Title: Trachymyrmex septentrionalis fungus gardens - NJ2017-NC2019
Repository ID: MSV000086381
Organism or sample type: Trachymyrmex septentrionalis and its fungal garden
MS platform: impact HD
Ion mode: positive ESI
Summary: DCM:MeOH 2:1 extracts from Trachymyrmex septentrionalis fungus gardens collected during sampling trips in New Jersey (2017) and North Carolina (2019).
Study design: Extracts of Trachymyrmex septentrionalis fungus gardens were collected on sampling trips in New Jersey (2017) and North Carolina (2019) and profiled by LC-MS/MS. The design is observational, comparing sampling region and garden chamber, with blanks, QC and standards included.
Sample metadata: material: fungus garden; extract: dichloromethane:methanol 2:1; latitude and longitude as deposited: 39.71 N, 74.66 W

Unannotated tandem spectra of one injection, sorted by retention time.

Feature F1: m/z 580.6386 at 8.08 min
254.268 1
267.258 1
268.286 6
269.290 2
272.284 1
282.303 1
294.305 1
296.320 18
297.323 4
298.327 1
300.315 2
310.337 1
324.353 18
325.356 4
326.356 1
328.347 2
329.353 1
338.370 1
352.385 7
353.387 2
356.379 1
560.611 1
562.625 7
563.631 4
564.636 1
578.567 1
578.622 8
580.638 100

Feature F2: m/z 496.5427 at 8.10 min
240.254 20
241.257 4
242.269 1
244.249 2
254.273 2
268.287 33
269.291 7
270.301 2
272.283 5
273.285 1
282.302 1
296.320 20
297.323 4
300.316 2
478.530 9
479.533 4
494.563 100
496.543 81

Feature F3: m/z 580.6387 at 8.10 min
268.288 7
269.290 2
272.283 1
282.301 1
294.305 1
296.320 17
297.324 4
300.314 3
310.339 1
324.353 18
325.358 4
328.348 2
352.385 5
353.391 1
356.382 1
562.627 7
563.632 3
564.633 1
577.463 1
578.623 8
580.638 100

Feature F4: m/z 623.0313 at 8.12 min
267.256 12
289.929 6
296.318 11
300.318 6
310.301 10
323.325 17
331.942 9
351.950 6
352.388 11
353.948 5
366.365 7
373.955 5
393.964 14
413.970 16
415.968 11
455.982 14
457.976 5
475.990 18
477.984 31
478.985 6
540.003 88
541.008 10
558.015 27
604.640 9
605.646 6
620.504 5
620.634 7
623.031 100

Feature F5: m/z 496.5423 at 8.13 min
212.220 1
240.254 17
241.257 4
242.269 2
244.248 2
254.271 1
268.287 32
269.290 8
270.303 2
272.283 3
282.302 1
296.320 20
297.324 4
300.312 2
324.353 1
352.389 1
478.532 8
479.536 3
494.563 100
496.543 80

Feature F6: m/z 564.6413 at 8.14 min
254.271 4
255.275 1
265.241 2
267.255 24
268.258 3
282.261 1
282.303 4
283.250 2
284.281 2
284.318 1
296.320 10
297.322 2
300.315 5
310.300 7
310.335 4
312.313 3
312.349 1
324.354 2
352.389 2
536.566 2
548.613 4
549.578 2
549.608 1
561.489 2
562.459 2
562.530 1
562.627 5
564.642 100

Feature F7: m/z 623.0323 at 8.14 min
267.255 15
268.258 5
296.322 16
310.300 9
323.321 13
324.325 8
331.943 7
351.946 8
352.385 14
353.943 5
356.378 5
368.381 5
391.964 5
393.963 24
413.970 13
415.967 16
416.951 7
455.983 19
475.988 17
477.984 40
478.974 5
540.004 100
541.004 10
558.011 28
604.642 9
620.487 5
620.627 5
623.031 100

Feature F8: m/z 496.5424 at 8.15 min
85.070 1
212.223 1
240.254 19
241.257 3
242.269 2
244.250 2
254.272 1
268.287 33
269.291 7
270.301 2
272.282 4
296.320 18
297.323 5
300.315 2
352.385 1
478.531 9
479.534 3
494.563 100
496.542 81

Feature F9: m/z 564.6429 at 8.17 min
81.038 1
239.220 1
254.272 3
265.238 2
267.256 26
268.261 3
282.302 3
284.281 1
284.319 2
296.322 13
297.323 3
300.315 8
301.319 1
310.301 5
310.339 4
311.339 1
312.315 4
314.335 1
324.353 1
352.388 3
546.599 1
548.607 3
549.606 2
550.592 1
561.474 1
561.514 1
562.628 4
564.643 100

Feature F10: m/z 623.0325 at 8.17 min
125.966 6
245.922 6
267.254 20
289.932 6
296.319 14
300.314 6
310.299 10
323.324 18
324.324 7
329.948 6
331.943 14
351.950 8
352.386 14
352.938 5
366.366 9
368.380 5
393.963 29
413.971 12
415.967 15
455.983 21
457.979 8
475.990 21
477.985 44
540.004 100
541.003 7
558.014 31
604.638 11
623.032 95

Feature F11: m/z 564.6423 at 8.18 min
208.188 1
239.219 1
254.270 3
265.239 2
267.255 23
268.259 3
282.305 3
284.284 1
284.317 1
296.319 11
297.325 2
300.316 4
301.321 1
308.325 1
310.302 6
310.338 4
311.292 1
312.315 2
312.353 1
324.352 2
352.383 2
548.582 3
550.597 1
561.397 1
561.516 1
562.487 1
562.624 4
564.644 100

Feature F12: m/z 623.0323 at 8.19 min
267.255 17
287.931 5
289.933 7
290.916 5
296.320 13
300.315 6
310.298 9
312.316 5
323.320 19
331.944 9
351.950 7
352.385 11
368.380 6
391.967 5
393.966 16
413.970 11
415.966 12
455.984 18
457.979 5
475.990 16
477.986 34
540.003 79
541.007 10
558.016 25
604.635 8
606.658 5
620.632 10
623.033 100

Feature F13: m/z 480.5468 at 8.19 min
123.015 1
170.170 1
172.150 1
228.258 1
237.094 1
254.272 2
256.285 2
268.288 3
284.319 2
296.315 2
421.212 2
464.515 2
477.281 1
477.418 1
478.237 1
478.409 2
478.524 2
480.547 100

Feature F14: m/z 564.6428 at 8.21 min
109.074 1
254.272 3
265.239 2
267.255 23
268.259 4
282.305 2
283.249 1
284.286 1
296.319 11
297.325 2
300.314 5
310.300 4
310.337 3
311.295 2
312.316 2
312.344 1
324.354 2
338.371 2
352.384 2
548.608 4
549.585 1
550.597 1
561.504 2
562.438 2
562.488 1
562.530 1
562.625 3
564.642 100

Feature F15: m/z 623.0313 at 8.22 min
247.919 5
267.256 18
289.934 8
296.321 18
310.301 6
311.286 5
323.322 21
331.945 8
351.951 8
352.388 14
353.948 4
366.366 10
368.381 5
393.963 17
413.971 17
415.966 12
455.982 21
457.982 5
475.991 20
477.984 34
540.004 100
541.007 9
558.015 36
604.641 15
605.642 6
606.653 6
620.625 7
623.031 93

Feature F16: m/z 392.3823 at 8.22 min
84.050 5
95.055 7
97.071 5
100.084 7
107.057 4
109.073 4
110.069 4
114.104 4
133.079 4
134.072 4
142.130 4
149.106 4
154.137 39
155.140 5
180.155 4
182.136 21
292.285 12
364.385 69
365.391 20
366.392 4
374.373 6
392.381 100

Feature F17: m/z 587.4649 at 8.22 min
123.054 4
140.121 3
149.111 3
233.100 3
282.270 4
283.249 3
294.305 3
296.319 5
331.215 59
332.217 13
440.452 3
531.363 3
550.590 3
566.503 3
584.508 11
584.593 11
585.445 15
585.486 10
585.525 14
585.595 7
587.466 100

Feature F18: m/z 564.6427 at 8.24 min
109.072 1
254.272 2
255.273 1
265.241 2
267.255 20
268.257 3
282.304 3
284.322 2
296.319 8
297.322 2
298.302 1
300.315 4
310.300 4
310.336 3
311.340 1
312.318 2
324.354 2
352.384 2
353.391 1
548.577 2
548.614 3
549.613 1
550.598 1
561.420 1
561.493 1
562.479 1
562.625 3
564.643 100

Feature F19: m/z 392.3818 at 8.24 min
69.035 3
70.031 3
82.034 3
95.057 4
100.084 10
109.074 8
110.073 4
123.093 4
152.122 3
154.137 72
155.141 7
164.124 5
168.155 7
182.136 35
223.074 3
292.285 3
294.296 3
364.385 90
365.389 17
366.390 4
373.194 3
374.375 3
375.202 5
392.383 100

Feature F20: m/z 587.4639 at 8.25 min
95.054 3
168.118 3
245.138 5
282.269 3
311.282 4
326.362 3
331.214 68
332.219 14
333.226 7
357.147 3
487.362 3
550.588 4
558.014 4
584.273 2
584.466 6
584.511 13
584.609 6
584.654 4
585.276 4
585.452 9
585.516 12
585.599 2
587.463 100

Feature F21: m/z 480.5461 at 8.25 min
109.072 1
123.017 1
123.090 1
170.169 1
207.082 1
226.245 2
228.214 2
228.249 1
240.216 1
240.258 1
254.273 2
256.251 1
256.285 1
268.287 2
282.301 1
295.138 1
296.331 2
352.386 1
408.403 1
419.231 1
436.473 1
464.520 1
477.322 1
477.413 1
478.348 1
478.430 2
478.529 1
480.547 100

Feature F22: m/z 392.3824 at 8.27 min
84.048 3
95.057 4
98.069 3
100.084 5
109.074 4
110.068 7
138.107 3
152.119 5
154.138 65
155.140 7
164.122 3
180.155 3
182.133 33
223.079 4
292.290 12
293.295 3
362.368 4
364.385 80
365.389 29
366.390 3
374.373 7
375.366 4
392.382 100

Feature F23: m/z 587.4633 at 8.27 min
123.016 3
159.096 3
168.116 3
245.138 3
265.240 2
277.207 4
292.286 2
296.321 3
324.358 2
331.214 62
332.217 16
333.226 6
384.378 3
546.524 3
550.587 2
551.594 2
566.574 3
584.256 3
584.499 6
584.587 8
584.650 4
585.477 13
585.602 6
587.463 100

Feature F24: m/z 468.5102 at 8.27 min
121.074 3
156.153 2
193.069 2
212.220 32
213.222 6
216.215 3
230.231 10
231.235 2
240.256 18
241.257 3
244.248 2
268.286 13
269.291 2
272.281 2
283.246 2
295.141 2
296.320 31
297.323 5
300.312 2
324.348 2
352.383 4
407.420 2
408.424 2
450.502 11
451.510 3
466.436 5
466.531 57
468.509 100

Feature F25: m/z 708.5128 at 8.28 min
193.063 1
320.285 1
383.140 3
411.347 1
439.199 14
440.200 6
495.262 78
496.268 37
497.273 6
551.326 95
552.331 36
553.334 7
607.392 100
608.395 44
609.398 11
610.403 2
663.454 86
663.556 1
664.457 42
665.461 11
666.462 2
671.411 2
705.513 3
705.592 8
706.605 6

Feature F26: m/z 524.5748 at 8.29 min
254.271 2
268.287 40
269.290 8
270.300 2
272.282 4
273.285 1
282.304 2
296.320 38
297.323 9
298.326 1
300.314 4
301.317 1
324.355 1
352.386 1
506.563 11
507.566 4
522.595 68
524.574 100

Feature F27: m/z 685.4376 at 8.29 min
685.437 100

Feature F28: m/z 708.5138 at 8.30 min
383.137 1
439.199 18
440.202 5
441.205 1
495.263 86
496.265 25
497.270 7
551.327 100
552.330 37
553.335 8
554.337 2
607.391 86
608.395 43
609.398 8
663.454 67
664.459 35
665.462 7
666.468 2
705.596 5
706.601 3
708.507 1

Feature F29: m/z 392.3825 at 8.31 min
81.039 3
84.052 6
95.056 5
96.051 8
97.073 2
100.083 8
107.059 2
108.056 2
109.072 2
110.070 4
112.086 2
121.075 5
140.121 4
152.121 6
154.137 66
155.139 8
168.153 2
180.156 3
182.134 39
183.139 6
278.276 3
292.289 8
294.307 4
362.371 2
364.387 93
365.387 24
366.392 5
392.382 100

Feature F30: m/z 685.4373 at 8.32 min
685.437 100

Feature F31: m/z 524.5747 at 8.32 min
254.272 1
268.287 34
269.290 7
270.299 2
272.282 4
273.287 1
282.303 2
296.320 34
297.323 8
298.327 1
300.316 4
301.318 1
506.563 9
507.566 3
508.571 1
522.595 59
524.574 100

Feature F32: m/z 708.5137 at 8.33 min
363.161 1
383.137 2
439.199 17
440.202 5
495.264 89
496.266 30
497.271 5
551.327 100
552.329 40
553.333 7
607.390 92
608.393 43
609.394 8
610.402 1
663.455 69
664.458 37
665.462 8
666.462 1
705.589 3
706.613 1
708.508 1

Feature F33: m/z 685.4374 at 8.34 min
685.437 100

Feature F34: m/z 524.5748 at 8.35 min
254.270 1
268.287 33
269.290 6
270.300 2
272.282 3
273.286 1
282.302 1
296.320 33
297.323 8
298.328 1
300.315 4
301.319 1
506.564 9
507.566 3
508.569 1
522.595 56
524.575 100

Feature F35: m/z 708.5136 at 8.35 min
383.133 2
439.198 18
440.204 4
495.263 85
496.266 31
497.269 5
551.327 100
552.330 40
553.335 8
607.391 94
608.394 40
609.396 6
610.406 2
663.454 67
664.457 34
665.461 8
666.459 1
705.599 2
708.515 2

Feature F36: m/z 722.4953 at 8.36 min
439.199 4
440.202 1
495.263 20
496.266 6
497.270 1
551.327 22
552.330 8
553.336 1
607.391 19
608.394 9
609.395 1
663.455 12
664.457 6
665.460 1
685.437 100
686.441 32
687.444 2
703.450 1

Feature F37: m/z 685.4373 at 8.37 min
685.437 100

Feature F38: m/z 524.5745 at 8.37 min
212.219 1
240.255 1
254.271 1
268.287 36
269.290 7
270.300 2
272.282 4
273.287 1
282.303 2
296.320 36
297.323 8
300.314 3
301.318 1
352.386 1
506.563 9
507.566 3
508.568 1
522.595 58
524.574 100

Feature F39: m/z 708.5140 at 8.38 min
383.133 2
439.198 15
440.200 4
495.263 80
496.265 29
497.272 5
551.326 100
552.329 36
553.336 7
554.337 1
607.391 97
608.393 48
609.396 11
663.454 80
664.457 39
665.461 8
705.588 2
706.602 1
708.506 2

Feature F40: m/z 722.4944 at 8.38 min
439.198 4
495.263 22
496.267 8
497.269 1
551.327 23
552.330 9
553.332 2
607.391 21
608.394 10
609.395 2
663.453 11
664.457 6
665.460 2
685.437 100
686.440 33
687.446 2
703.445 1

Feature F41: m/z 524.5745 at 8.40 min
254.269 1
268.287 34
269.290 6
270.300 1
272.282 3
273.288 1
282.302 1
296.320 32
297.323 8
298.327 1
300.315 3
301.319 1
506.563 9
507.566 4
522.595 53
524.574 100

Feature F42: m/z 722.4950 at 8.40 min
439.198 4
440.203 1
495.263 22
496.267 7
497.271 1
551.327 24
552.330 9
553.334 2
607.390 20
608.394 9
609.397 2
663.454 13
664.458 7
665.460 2
685.437 100
686.441 31
687.444 2
703.447 1

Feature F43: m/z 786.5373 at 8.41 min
122.071 4
123.067 3
124.062 100
125.061 10
439.198 4
440.206 1
495.263 22
496.265 8
551.327 27
552.332 9
553.332 3
607.391 30
608.393 14
609.396 3
663.454 23
664.457 11
665.460 2

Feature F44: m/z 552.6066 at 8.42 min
268.287 1
282.303 2
296.320 61
297.323 13
298.326 1
300.315 7
301.318 1
324.353 1
534.595 9
535.599 4
536.602 1
550.624 3
552.606 100

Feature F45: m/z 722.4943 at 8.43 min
439.199 4
440.202 1
495.263 24
496.266 8
497.270 1
551.327 25
552.331 9
553.334 2
607.391 20
608.394 10
609.399 2
663.454 13
664.459 6
665.461 1
685.437 100
686.441 31
687.443 1
703.448 2

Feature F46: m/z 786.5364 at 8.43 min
122.071 4
123.068 3
124.061 100
125.062 11
130.134 1
439.199 3
495.263 22
496.266 7
497.268 2
551.327 30
552.329 11
553.331 2
607.390 31
608.393 13
609.397 3
663.454 23
664.458 12
665.458 3

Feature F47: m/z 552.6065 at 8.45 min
268.286 2
282.304 3
296.320 61
297.323 14
298.327 1
300.315 6
301.319 1
324.353 1
534.595 8
535.599 4
536.604 1
550.625 3
552.606 100

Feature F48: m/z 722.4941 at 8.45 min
439.198 5
440.203 1
495.263 23
496.266 8
497.269 1
551.327 23
552.331 9
553.334 2
607.391 21
608.395 9
609.398 2
663.455 14
664.458 7
665.460 1
685.437 100
686.441 31
687.442 2
703.447 1

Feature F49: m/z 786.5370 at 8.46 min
122.070 3
123.066 3
124.061 100
125.061 9
126.067 1
319.213 1
439.200 4
440.204 1
495.264 22
496.268 8
551.328 26
552.330 9
553.336 1
607.391 26
608.393 12
609.396 4
663.455 19
664.458 11
665.465 2

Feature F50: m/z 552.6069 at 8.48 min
268.287 1
282.304 2
296.320 59
297.323 14
298.328 1
300.315 6
301.318 1
324.354 1
534.596 9
535.599 4
536.603 1
550.625 3
552.606 100

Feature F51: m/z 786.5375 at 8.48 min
122.070 5
123.068 3
124.061 100
125.061 10
439.200 3
495.263 25
496.265 7
551.328 32
552.329 11
553.337 2
607.390 28
608.394 13
609.397 3
663.454 22
664.458 11
665.462 3
